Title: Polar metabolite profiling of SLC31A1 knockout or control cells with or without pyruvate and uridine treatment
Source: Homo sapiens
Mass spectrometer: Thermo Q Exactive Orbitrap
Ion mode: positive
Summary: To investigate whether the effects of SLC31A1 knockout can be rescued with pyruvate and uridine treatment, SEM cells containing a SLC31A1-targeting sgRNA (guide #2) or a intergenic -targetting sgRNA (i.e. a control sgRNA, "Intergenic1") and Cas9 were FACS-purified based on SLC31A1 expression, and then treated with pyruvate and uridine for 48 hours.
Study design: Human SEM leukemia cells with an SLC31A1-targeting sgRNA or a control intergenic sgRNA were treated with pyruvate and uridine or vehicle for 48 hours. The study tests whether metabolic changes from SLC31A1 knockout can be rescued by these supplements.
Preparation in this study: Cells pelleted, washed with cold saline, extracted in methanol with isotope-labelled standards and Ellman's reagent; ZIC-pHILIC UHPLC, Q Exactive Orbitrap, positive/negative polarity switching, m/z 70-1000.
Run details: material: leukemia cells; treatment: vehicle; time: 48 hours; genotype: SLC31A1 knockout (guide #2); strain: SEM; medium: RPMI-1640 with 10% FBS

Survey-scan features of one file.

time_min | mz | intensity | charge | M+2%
3.96 | 257.091 | 1.5e5 | - | -
3.96 | 164.055 | 4.5e4 | - | -
3.96 | 301.102 | 4.5e4 | - | -
3.96 | 438.376 | 3.6e4 | - | -
3.96 | 269.076 | 2.9e4 | - | -
3.96 | 369.091 | 2.7e4 | - | -
3.96 | 186.149 | 2.6e4 | - | -
3.99 | 81.045 | 1.6e5 | - | -
4.01 | 130.050 | 3.9e5 | - | -
4.01 | 414.226 | 5.2e4 | - | -
4.01 | 162.055 | 3.8e4 | - | -
4.01 | 245.194 | 3.6e4 | - | -
4.01 | 248.112 | 3.5e4 | - | -
4.01 | 258.061 | 3.0e4 | - | -
4.04 | 157.097 | 3.0e5 | 1 | -
4.04 | 258.074 | 1.4e5 | - | -
4.04 | 796.614 | 4.5e4 | - | -
4.04 | 355.004 | 4.2e4 | - | -
4.06 | 89.995 | 1.6e5 | - | -
4.06 | 144.085 | 1.1e5 | - | -
4.06 | 414.233 | 6.8e4 | - | -
4.06 | 449.980 | 5.0e4 | - | -
4.06 | 146.045 | 4.2e4 | - | -
4.06 | 327.117 | 3.4e4 | - | -
4.06 | 80.049 | 2.8e4 | - | -
4.06 | 208.170 | 2.7e4 | - | -
4.09 | 172.141 | 2.6e4 | - | -
4.13 | 114.066 | 3.5e5 | - | -
4.13 | 414.034 | 2.0e5 | - | -
4.13 | 256.969 | 5.2e4 | - | -
4.13 | 137.059 | 4.7e4 | - | -
4.13 | 285.071 | 3.9e4 | - | -
4.13 | 169.061 | 3.5e4 | - | -
4.13 | 178.035 | 3.0e4 | - | -
4.13 | 287.123 | 2.9e4 | - | -
4.16 | 151.086 | 1.9e5 | - | -
4.16 | 203.055 | 1.3e5 | - | -
4.16 | 257.185 | 4.3e4 | - | -
4.16 | 172.097 | 3.9e4 | - | -
4.18 | 286.091 | 1.8e5 | - | -
